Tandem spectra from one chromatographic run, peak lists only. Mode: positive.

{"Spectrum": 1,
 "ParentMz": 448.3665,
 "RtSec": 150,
 "mz_values": [448.3671, 388.2297, 372.0522, 254.0924, 253.0926, 196.0405, 195.0377, 116.9692, 59.0635],
 "intensity_values": [100, 3, 3, 14, 7, 17, 18, 4, 63]}

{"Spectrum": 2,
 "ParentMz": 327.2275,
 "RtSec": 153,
 "mz_values": [327.2262, 310.2684, 251.0518, 251.0438, 251.0015, 233.0289, 228.0954, 223.0222, 215.0221, 180.9537, 152.0658, 152.0585, 98.9816, 95.0850, 93.0720, 77.0402, 62.0615, 59.0623],
 "intensity_values": [100, 9, 1, 9, 5, 13, 1, 5, 15, 4, 2, 11, 3, 1, 1, 2, 6, 1]}

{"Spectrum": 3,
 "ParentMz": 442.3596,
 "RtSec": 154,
 "mz_values": [382.2299, 340.2252, 339.2178, 322.2130, 321.2066, 59.0658],
 "intensity_values": [18, 22, 14, 100, 30, 8]}

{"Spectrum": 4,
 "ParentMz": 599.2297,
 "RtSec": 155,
 "mz_values": [599.2218, 557.1859, 479.1378, 459.2177, 439.1142, 395.2378, 386.8514, 226.9900, 119.0876],
 "intensity_values": [18, 100, 8, 5, 13, 4, 4, 19, 6]}

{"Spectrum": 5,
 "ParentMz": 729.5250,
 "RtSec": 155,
 "mz_values": [729.5189, 694.4744, 685.1631, 669.1930, 669.1310, 661.1533, 623.2562, 619.1056, 616.1751, 563.1558, 537.1847, 371.0596, 195.0337, 59.0636],
 "intensity_values": [100, 5, 5, 4, 4, 2, 4, 1, 2, 9, 3, 2, 2, 8]}

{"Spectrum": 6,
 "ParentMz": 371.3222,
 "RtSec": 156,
 "mz_values": [371.3209, 354.3389, 336.3216, 329.0061, 311.0060, 310.9846, 292.9995, 268.9417, 232.9927, 195.0354, 184.8511, 183.1778, 134.9731, 129.0531, 116.9684, 59.0629],
 "intensity_values": [100, 13, 16, 28, 17, 4, 8, 7, 7, 75, 3, 6, 4, 4, 31, 53]}

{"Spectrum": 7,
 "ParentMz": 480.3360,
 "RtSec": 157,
 "mz_values": [445.1189, 339.2895, 297.0842, 286.3102, 281.0526, 223.0620, 207.0336, 195.0346, 160.1267, 85.0306, 73.0479, 59.0627],
 "intensity_values": [33, 100, 47, 91, 59, 76, 22, 49, 15, 14, 7, 9]}

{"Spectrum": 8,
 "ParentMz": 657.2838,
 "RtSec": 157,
 "mz_values": [657.2895, 655.3278, 640.3137, 639.3137, 638.3258, 638.3004, 637.3034, 584.2527, 583.2392, 582.2487, 581.2438, 528.1908, 525.1813, 395.0874, 393.0888, 339.0265, 337.0254, 59.0653],
 "intensity_values": [37, 8, 100, 19, 5, 18, 57, 43, 32, 14, 43, 13, 19, 5, 10, 5, 8, 4]}

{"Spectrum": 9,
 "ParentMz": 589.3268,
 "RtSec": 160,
 "mz_values": [589.3271, 469.0461, 466.9930, 466.8710, 443.2069, 427.0161, 420.9658, 395.0699, 219.0629, 201.0412, 59.0628],
 "intensity_values": [100, 6, 3, 3, 2, 6, 3, 17, 1, 7, 25]}

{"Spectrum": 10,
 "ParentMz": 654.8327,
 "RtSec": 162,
 "mz_values": [637.3046, 581.2424, 525.1790, 393.0876, 337.0240],
 "intensity_values": [100, 58, 17, 5, 6]}

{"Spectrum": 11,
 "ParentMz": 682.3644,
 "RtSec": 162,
 "mz_values": [682.3583, 673.4783, 637.3199, 637.3029, 581.2429],
 "intensity_values": [100, 6, 26, 42, 20]}

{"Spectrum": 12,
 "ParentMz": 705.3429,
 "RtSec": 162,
 "mz_values": [705.3420, 688.4693, 663.3312, 645.1595, 627.0068, 386.3324, 69.0464],
 "intensity_values": [100, 6, 8, 3, 3, 9, 22]}

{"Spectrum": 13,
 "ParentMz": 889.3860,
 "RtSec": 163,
 "mz_values": [889.3752, 695.3674, 695.3406, 253.0876, 195.0349, 59.0630],
 "intensity_values": [7, 15, 16, 100, 38, 4]}

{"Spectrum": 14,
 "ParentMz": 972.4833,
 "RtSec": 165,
 "mz_values": [972.4780, 912.2067, 910.2321, 891.4376, 848.0627, 654.3354, 654.3134, 637.3032],
 "intensity_values": [34, 4, 8, 16, 8, 16, 6, 100]}

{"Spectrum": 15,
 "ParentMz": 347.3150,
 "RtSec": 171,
 "mz_values": [332.1482, 330.2527, 246.1053, 199.0652, 157.0132, 151.0963, 59.0599],
 "intensity_values": [100, 33, 86, 26, 69, 67, 21]}

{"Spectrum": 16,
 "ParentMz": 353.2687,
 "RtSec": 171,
 "mz_values": [353.2692, 336.2880, 311.0208, 293.0067, 292.9911, 250.9992, 232.9825, 202.9188, 195.0362, 191.1761, 190.9391, 166.1555, 148.8936, 146.8673, 111.1179, 55.0559],
 "intensity_values": [100, 7, 17, 65, 10, 43, 84, 19, 5, 8, 5, 5, 18, 7, 6, 4]}

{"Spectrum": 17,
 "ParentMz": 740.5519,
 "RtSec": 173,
 "mz_values": [740.5447, 723.5208, 678.1577, 636.2534, 620.2116, 618.2256, 616.2481, 423.4353, 315.0246, 309.2784],
 "intensity_values": [100, 5, 9, 3, 6, 4, 5, 2, 3, 32]}

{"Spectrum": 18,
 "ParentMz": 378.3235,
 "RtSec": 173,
 "mz_values": [378.3248, 343.2970, 341.7791, 335.1920, 296.9995, 279.0958, 257.9649, 256.9617, 135.1152, 123.1163, 97.1029, 95.0879, 93.0738, 84.0833, 81.0695, 69.0736, 67.0576, 57.0722],
 "intensity_values": [100, 1, 6, 2, 1, 2, 4, 3, 1, 13, 1, 1, 1, 1, 4, 1, 1, 1]}

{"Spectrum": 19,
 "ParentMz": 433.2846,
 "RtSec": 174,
 "mz_values": [433.2877, 377.2315, 373.2237, 347.1870, 267.0450, 239.0870, 239.0095, 238.9970, 216.1476, 216.1381, 203.1051, 195.0380, 188.1027],
 "intensity_values": [100, 3, 3, 15, 10, 7, 5, 5, 5, 13, 4, 19, 4]}

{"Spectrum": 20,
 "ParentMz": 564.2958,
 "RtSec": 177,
 "mz_values": [564.2960, 522.2849, 504.2752, 461.2334, 443.2223],
 "intensity_values": [37, 5, 100, 29, 50]}

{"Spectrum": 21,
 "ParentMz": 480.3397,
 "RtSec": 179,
 "mz_values": [480.3411, 480.3331, 419.9088, 371.1186, 371.0975, 355.0631, 339.2896, 297.0821, 286.3091, 281.0507, 223.0669, 209.0070, 207.0336, 195.0409, 127.0799],
 "intensity_values": [8, 25, 7, 7, 30, 13, 100, 42, 45, 40, 18, 16, 10, 5, 8]}

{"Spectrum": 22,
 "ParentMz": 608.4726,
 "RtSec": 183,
 "mz_values": [608.4717, 591.4431, 309.2774],
 "intensity_values": [100, 26, 94]}

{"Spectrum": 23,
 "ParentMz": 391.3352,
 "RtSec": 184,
 "mz_values": [374.2423, 354.7816, 279.1569, 233.2073, 197.0392, 177.0876, 167.0296, 149.0227, 123.1152, 71.0910, 67.0555],
 "intensity_values": [11, 14, 45, 29, 8, 10, 7, 100, 18, 7, 5]}

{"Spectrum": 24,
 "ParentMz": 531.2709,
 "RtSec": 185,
 "mz_values": [531.2744, 469.0091, 468.8990, 408.9771, 397.2238, 397.2055, 390.9732, 390.9537, 366.9827, 307.2603, 307.1366, 263.1224, 220.1294, 195.0337, 135.0864, 133.0646, 119.0863, 83.0480],
 "intensity_values": [100, 6, 2, 4, 4, 14, 4, 4, 3, 6, 16, 3, 3, 4, 6, 4, 30, 2]}

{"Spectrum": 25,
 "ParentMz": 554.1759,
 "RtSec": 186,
 "mz_values": [554.1767, 537.1479, 445.1294, 371.1017, 355.0705, 299.0623, 297.0832, 285.0093, 281.0505, 266.9993, 223.0641, 207.0322],
 "intensity_values": [18, 5, 4, 100, 80, 6, 5, 6, 26, 17, 29, 6]}

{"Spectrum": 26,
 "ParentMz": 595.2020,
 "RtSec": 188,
 "mz_values": [595.2020, 577.6071, 551.1445, 532.9980, 474.9747, 445.0227, 401.1977, 401.1880, 195.0391, 195.0308, 59.0637],
 "intensity_values": [100, 3, 11, 3, 8, 10, 5, 8, 5, 2, 28]}

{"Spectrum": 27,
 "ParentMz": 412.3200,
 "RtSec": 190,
 "mz_values": [412.3221, 395.3906, 395.2910, 394.3223, 377.3138, 324.3138, 293.0081, 275.2568, 250.9940, 218.0200, 217.0174, 213.2279, 107.0714, 89.0605, 71.0873],
 "intensity_values": [45, 15, 14, 5, 6, 11, 5, 100, 4, 14, 20, 4, 18, 8, 4]}

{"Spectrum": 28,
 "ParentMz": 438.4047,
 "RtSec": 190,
 "mz_values": [421.3800, 421.3465, 421.2244, 403.3459, 403.2566, 403.2283, 343.0710, 275.9819, 272.0094, 257.9727, 256.9731, 239.1470, 195.0354, 177.1172, 149.0232, 133.0849, 89.0598, 59.0638],
 "intensity_values": [6, 58, 6, 6, 8, 8, 7, 13, 6, 19, 6, 100, 11, 6, 6, 33, 18, 16]}

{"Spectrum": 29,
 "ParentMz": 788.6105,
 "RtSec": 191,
 "mz_values": [788.6063, 771.5842, 771.5566, 771.5046, 752.4681, 744.4564, 728.5398, 728.4588, 728.3990, 668.5193, 603.5390, 547.3497, 444.2701, 443.2738, 443.2617, 383.2447, 221.1300, 177.1136],
 "intensity_values": [100, 1, 2, 2, 3, 3, 14, 3, 6, 6, 18, 2, 14, 3, 4, 4, 2, 2]}

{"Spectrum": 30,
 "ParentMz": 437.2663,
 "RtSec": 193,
 "mz_values": [437.2713, 396.2537, 377.2940, 356.2267, 345.1805, 338.1939, 323.1269, 316.9940, 311.3257, 274.9796, 256.9681, 256.9534, 201.0438, 195.0356, 59.0644],
 "intensity_values": [27, 70, 15, 48, 14, 22, 18, 18, 9, 20, 39, 25, 6, 10, 100]}

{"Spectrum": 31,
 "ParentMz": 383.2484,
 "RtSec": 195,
 "mz_values": [341.2361, 323.2257],
 "intensity_values": [34, 100]}

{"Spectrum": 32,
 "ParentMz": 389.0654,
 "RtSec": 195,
 "mz_values": [389.0614, 371.0530, 329.2412, 195.0359, 134.9809, 116.9673],
 "intensity_values": [9, 25, 5, 100, 4, 31]}

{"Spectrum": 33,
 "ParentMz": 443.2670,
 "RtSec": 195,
 "mz_values": [443.2681, 383.2455, 359.2469, 341.2372, 327.2183, 323.2261, 309.2112, 98.9731],
 "intensity_values": [44, 29, 6, 44, 24, 100, 49, 4]}

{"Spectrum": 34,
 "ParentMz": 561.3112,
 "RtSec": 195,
 "mz_values": [561.3154, 367.2802, 217.0180],
 "intensity_values": [29, 11, 100]}

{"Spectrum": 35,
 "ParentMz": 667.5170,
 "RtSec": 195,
 "mz_values": [667.5168, 625.4995, 607.4908, 473.4131, 383.2430, 359.2522, 341.2354, 327.2234, 323.2266, 309.2099],
 "intensity_values": [100, 4, 32, 2, 4, 3, 20, 9, 36, 19]}

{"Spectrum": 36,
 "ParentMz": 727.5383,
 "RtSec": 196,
 "mz_values": [727.5411, 685.5261, 667.5166, 607.4908, 443.2674, 383.2480, 341.2354, 323.2262, 309.2095],
 "intensity_values": [10, 4, 100, 17, 21, 8, 5, 12, 11]}

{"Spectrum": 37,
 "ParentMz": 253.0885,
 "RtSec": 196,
 "mz_values": [253.0914, 195.0367, 134.9785, 116.9685, 59.0632],
 "intensity_values": [13, 100, 6, 70, 43]}

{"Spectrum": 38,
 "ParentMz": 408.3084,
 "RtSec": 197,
 "mz_values": [408.3050, 362.3045, 278.2056, 266.1716, 250.1771, 249.1719, 248.1594, 236.1597, 222.1818, 221.1739, 220.1637, 206.1498, 192.1384, 178.1210, 149.0251, 136.0720, 94.0260, 81.0197],
 "intensity_values": [61, 27, 6, 27, 100, 7, 8, 9, 9, 89, 10, 17, 9, 10, 12, 9, 9, 14]}

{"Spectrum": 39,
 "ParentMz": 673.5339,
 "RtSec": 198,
 "mz_values": [673.5267, 613.5099, 389.2623, 367.2801, 329.2426],
 "intensity_values": [37, 7, 9, 16, 100]}

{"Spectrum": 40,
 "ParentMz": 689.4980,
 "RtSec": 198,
 "mz_values": [689.4952, 647.4831, 629.4796, 615.4674, 423.2356, 405.2345],
 "intensity_values": [34, 20, 100, 5, 7, 10]}

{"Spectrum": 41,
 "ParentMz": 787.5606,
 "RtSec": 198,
 "mz_values": [787.5590, 729.4917, 727.5421, 727.4687, 705.4630, 667.5518, 667.5148, 443.2632, 383.2578, 383.2413, 327.2153, 309.2072],
 "intensity_values": [27, 4, 51, 92, 8, 31, 73, 100, 9, 18, 8, 13]}

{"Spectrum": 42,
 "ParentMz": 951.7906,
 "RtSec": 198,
 "mz_values": [951.7901, 891.7776, 667.5114, 607.4902, 341.2367, 309.2106],
 "intensity_values": [5, 10, 100, 15, 4, 7]}

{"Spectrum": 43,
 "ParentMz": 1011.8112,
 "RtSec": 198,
 "mz_values": [1011.8062, 951.7668, 951.7173, 951.6833, 727.5356, 727.4652, 726.2723, 678.4798, 667.5215, 653.5012],
 "intensity_values": [66, 9, 20, 5, 21, 7, 6, 4, 100, 6]}

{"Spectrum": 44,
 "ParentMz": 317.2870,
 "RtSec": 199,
 "mz_values": [317.2882, 300.2547, 300.1875, 299.0027, 274.9832, 256.9686, 256.9574, 196.9272, 149.1344, 98.9735, 59.0626],
 "intensity_values": [100, 11, 16, 5, 10, 65, 15, 9, 19, 12, 10]}

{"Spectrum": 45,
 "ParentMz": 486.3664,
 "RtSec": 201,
 "mz_values": [486.3709, 444.3388, 427.3021, 427.2804, 357.2057, 341.2544, 325.2319, 323.2439, 292.2279, 100.1129],
 "intensity_values": [100, 10, 30, 13, 7, 18, 2, 6, 6, 3]}

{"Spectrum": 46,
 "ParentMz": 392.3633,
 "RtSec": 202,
 "mz_values": [392.3625, 271.9394, 234.2037, 229.9289, 167.0357, 150.0284, 149.0238, 123.1167, 59.0634],
 "intensity_values": [43, 12, 6, 4, 4, 10, 13, 14, 100]}

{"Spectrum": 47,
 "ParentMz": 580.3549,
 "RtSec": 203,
 "mz_values": [580.3524, 195.0367, 184.0732, 116.9670, 104.1161],
 "intensity_values": [14, 100, 8, 12, 5]}

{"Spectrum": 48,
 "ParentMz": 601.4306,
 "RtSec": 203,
 "mz_values": [601.4260, 584.3912, 557.1794, 543.3779, 542.3376, 541.2208, 538.9339, 499.2271, 495.1818, 481.2849, 481.2353, 481.2130, 471.2317, 413.3161, 195.0352, 189.0541, 135.0421, 59.0651],
 "intensity_values": [100, 5, 5, 10, 43, 15, 3, 15, 5, 6, 5, 23, 19, 20, 4, 5, 5, 9]}

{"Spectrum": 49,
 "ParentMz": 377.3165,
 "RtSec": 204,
 "mz_values": [377.3140, 317.0330, 274.9758, 256.9659, 214.9535, 195.0337, 123.1185, 98.9760],
 "intensity_values": [64, 4, 27, 100, 4, 5, 7, 8]}

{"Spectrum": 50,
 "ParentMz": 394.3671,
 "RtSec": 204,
 "mz_values": [394.3701, 377.3360, 377.2630, 376.3705, 359.3309, 341.2805, 331.3332, 323.3366, 311.0106, 303.1843, 293.0149, 292.9977, 232.9835, 195.1219, 149.0323, 89.0549, 60.0649, 59.0634],
 "intensity_values": [100, 77, 20, 5, 4, 6, 4, 6, 4, 5, 7, 13, 12, 29, 6, 4, 4, 6]}

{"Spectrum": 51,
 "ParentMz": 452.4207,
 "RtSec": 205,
 "mz_values": [452.4186, 435.3680, 422.8014, 417.3157, 416.3317, 391.9865, 289.9471, 271.9334, 239.1488, 133.1036, 133.0900, 89.0611, 59.0621],
 "intensity_values": [87, 56, 7, 4, 7, 4, 6, 5, 100, 8, 7, 7, 40]}

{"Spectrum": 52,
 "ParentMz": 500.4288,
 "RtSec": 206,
 "mz_values": [500.4277, 411.2174, 392.9763, 377.9520, 233.1823, 217.0145, 144.1036, 85.0310],
 "intensity_values": [100, 7, 3, 2, 5, 20, 2, 3]}

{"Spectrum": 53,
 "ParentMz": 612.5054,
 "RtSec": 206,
 "mz_values": [612.4980, 595.5145, 595.4896, 595.4653, 550.2335, 491.0479, 487.0511, 475.0215, 457.0226, 371.2230, 357.0738, 355.0761, 299.0614, 281.0509, 221.1355, 133.0882, 117.0910, 89.0609],
 "intensity_values": [100, 4, 8, 11, 6, 4, 9, 9, 4, 6, 4, 9, 3, 3, 4, 7, 3, 6]}

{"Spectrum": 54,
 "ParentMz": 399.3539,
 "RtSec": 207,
 "mz_values": [381.3223, 381.3087, 362.8057, 356.9704, 338.9666, 299.1624, 279.0274, 274.9602, 256.9606, 214.9501, 199.0732, 174.9399, 143.0139, 123.1166, 101.0974, 59.0634, 57.0718, 55.0597],
 "intensity_values": [7, 12, 9, 6, 100, 68, 8, 6, 40, 11, 63, 11, 7, 5, 6, 91, 7, 5]}

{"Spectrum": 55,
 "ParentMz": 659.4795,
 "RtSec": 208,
 "mz_values": [659.4826, 657.3277, 650.9675, 599.1907, 591.3588, 524.8348, 371.0740, 355.7927, 267.1774, 265.1662, 243.1507, 221.1441, 177.1133, 133.0867, 124.0846, 89.0605, 87.0461, 71.0874],
 "intensity_values": [100, 1, 12, 1, 1, 1, 1, 1, 1, 2, 2, 1, 2, 5, 1, 2, 1, 1]}

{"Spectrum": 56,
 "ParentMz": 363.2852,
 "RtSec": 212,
 "mz_values": [363.2840, 346.2258, 303.0814, 302.9422, 300.9721, 277.0457, 258.9973, 251.0361, 242.9825, 149.0222, 59.0605],
 "intensity_values": [100, 4, 5, 20, 2, 1, 2, 1, 3, 13, 2]}

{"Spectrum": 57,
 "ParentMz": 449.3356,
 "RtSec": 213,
 "mz_values": [388.9487, 344.9395, 282.1951, 195.0593, 127.0155, 59.0631],
 "intensity_values": [25, 23, 21, 6, 5, 100]}

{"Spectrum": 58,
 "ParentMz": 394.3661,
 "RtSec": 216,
 "mz_values": [394.3663, 377.3387, 377.2769, 377.2554, 359.3306, 311.0150, 293.0026, 250.9936, 232.9839, 195.1229, 149.0246, 95.0877, 89.0621],
 "intensity_values": [79, 100, 8, 6, 5, 4, 9, 5, 5, 28, 6, 4, 4]}

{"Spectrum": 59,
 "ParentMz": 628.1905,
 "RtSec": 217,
 "mz_values": [628.1903, 593.1661, 445.1151, 429.0829, 371.1007, 355.0712, 341.0191, 297.0865, 281.0482, 266.9962, 223.0645, 207.0267],
 "intensity_values": [47, 6, 31, 14, 100, 85, 22, 6, 16, 17, 27, 6]}

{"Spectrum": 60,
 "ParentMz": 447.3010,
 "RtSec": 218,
 "mz_values": [447.2995, 430.2745, 389.2301, 389.0666, 371.0600, 371.0437, 342.9601, 324.9430, 298.9807, 282.9672, 280.9698, 280.9560, 272.2039, 253.0892, 230.1510, 195.0356, 116.9672, 59.0630],
 "intensity_values": [95, 11, 7, 30, 8, 7, 8, 8, 21, 5, 6, 8, 7, 50, 8, 100, 24, 15]}

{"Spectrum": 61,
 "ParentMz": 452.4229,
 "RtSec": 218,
 "mz_values": [452.4196, 435.3598, 435.3143, 435.2525, 417.3646, 399.3259, 393.2881, 392.2940, 289.9552, 239.1475, 195.1206, 195.0369, 177.1126, 151.1021, 133.0864, 89.0612, 59.0623],
 "intensity_values": [87, 68, 5, 10, 5, 14, 7, 13, 14, 100, 6, 17, 11, 6, 29, 14, 42]}

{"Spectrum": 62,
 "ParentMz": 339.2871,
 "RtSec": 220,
 "mz_values": [339.2861, 297.2421, 279.2327, 279.0814, 256.9642, 251.2369, 219.0524, 219.0184, 159.0329, 158.9953, 98.9757],
 "intensity_values": [22, 6, 82, 4, 13, 100, 9, 17, 5, 30, 15]}

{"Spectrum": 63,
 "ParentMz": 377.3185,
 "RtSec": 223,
 "mz_values": [377.3176, 360.3177, 342.3073, 317.0178, 316.9837, 274.9749, 268.2691, 256.9641, 214.9573, 196.9159, 149.0236, 123.1172, 98.9750],
 "intensity_values": [47, 14, 36, 6, 4, 29, 10, 100, 6, 4, 11, 7, 6]}

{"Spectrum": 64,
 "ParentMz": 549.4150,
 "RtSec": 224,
 "mz_values": [549.4175, 540.8973, 532.3896, 531.3546, 489.2500, 488.9829, 454.3477, 445.0248, 429.0577, 429.0373, 428.9671, 415.2482, 414.7594, 195.0381, 177.1113, 133.0858, 128.9528, 89.0625],
 "intensity_values": [100, 38, 4, 4, 12, 4, 7, 4, 4, 4, 8, 5, 6, 24, 14, 9, 7, 5]}

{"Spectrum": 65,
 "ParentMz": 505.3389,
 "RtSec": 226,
 "mz_values": [505.3353, 503.3115, 496.8772, 447.2989, 444.9850, 338.9421, 89.0629, 59.0613],
 "intensity_values": [35, 5, 100, 33, 19, 12, 13, 9]}

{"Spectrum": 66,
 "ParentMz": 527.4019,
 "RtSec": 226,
 "mz_values": [527.3966, 518.8919, 482.9926, 424.9781, 379.0038, 363.0069, 340.8832, 336.9664, 328.2105, 328.1913, 327.2097, 221.1407, 133.0903, 89.0655],
 "intensity_values": [100, 57, 11, 15, 5, 5, 5, 18, 9, 5, 18, 18, 17, 2]}

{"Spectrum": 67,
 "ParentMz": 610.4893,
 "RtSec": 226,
 "mz_values": [610.4951, 593.4866, 355.0625, 311.2984],
 "intensity_values": [100, 7, 4, 95]}

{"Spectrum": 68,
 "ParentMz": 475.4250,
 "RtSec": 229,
 "mz_values": [475.4243, 458.2859, 419.2494, 415.1366, 415.0535, 405.3449, 402.3391, 393.3126, 374.3352, 373.2329, 363.1715, 357.9041, 336.2929, 311.0320, 307.1138, 251.0494, 195.0372, 123.1160],
 "intensity_values": [100, 3, 2, 2, 3, 1, 28, 2, 3, 3, 11, 1, 5, 1, 3, 5, 3, 6]}

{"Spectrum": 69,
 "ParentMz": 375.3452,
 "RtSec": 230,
 "mz_values": [333.0036, 314.9840, 288.9666, 256.9630, 217.0139, 216.9521, 195.0363, 151.0907],
 "intensity_values": [27, 100, 5, 16, 6, 9, 8, 10]}

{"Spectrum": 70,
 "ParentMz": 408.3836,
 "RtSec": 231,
 "mz_values": [408.3850, 391.3544, 391.3274, 391.2810, 373.3463, 363.3655, 279.1562, 265.9832, 250.1833, 195.1202, 195.0363, 167.0320, 149.0240, 109.1013, 93.0712, 71.0886],
 "intensity_values": [100, 64, 9, 47, 11, 8, 19, 4, 5, 9, 6, 12, 77, 3, 3, 3]}

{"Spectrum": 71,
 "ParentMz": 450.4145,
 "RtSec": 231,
 "mz_values": [433.4038, 390.2574, 347.3124, 329.3093, 151.0966, 59.0628],
 "intensity_values": [12, 42, 100, 47, 51, 15]}

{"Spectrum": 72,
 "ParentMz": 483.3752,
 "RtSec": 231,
 "mz_values": [483.3805, 474.8666, 378.9470, 363.2539, 340.2043, 283.1802, 214.9946, 134.0849, 133.0887, 133.0843, 89.0578, 57.0721],
 "intensity_values": [100, 54, 15, 7, 28, 51, 17, 9, 9, 18, 13, 3]}

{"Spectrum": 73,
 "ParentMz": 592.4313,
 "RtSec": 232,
 "mz_values": [592.4290, 575.4744, 574.4233, 574.3939, 557.4423, 534.3516, 532.3271, 532.3042, 532.2542, 512.4086, 489.2671, 471.2760, 471.2485, 256.9793, 256.9584, 195.0417, 184.0731, 104.1094],
 "intensity_values": [100, 3, 7, 3, 2, 2, 2, 15, 3, 3, 6, 4, 5, 4, 4, 2, 15, 2]}

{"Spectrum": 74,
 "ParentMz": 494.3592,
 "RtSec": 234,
 "mz_values": [494.3587, 477.3573, 477.3325, 477.3061, 476.3498, 476.3295, 434.2938, 420.3181, 392.2796, 374.2698, 365.1790, 364.1718, 340.3553, 322.3441, 155.0126],
 "intensity_values": [100, 2, 4, 2, 12, 2, 35, 4, 4, 23, 2, 1, 11, 31, 3]}

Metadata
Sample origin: Mus musculus
Genotype: db/db diabetic
Method: positive ion mode
Material: Sciatic Nerve
Health: diabetic
Data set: Metabolomics Workbench ST000667 - GNPS - Diabetic Microvascular Plasma/Tissue Comparison
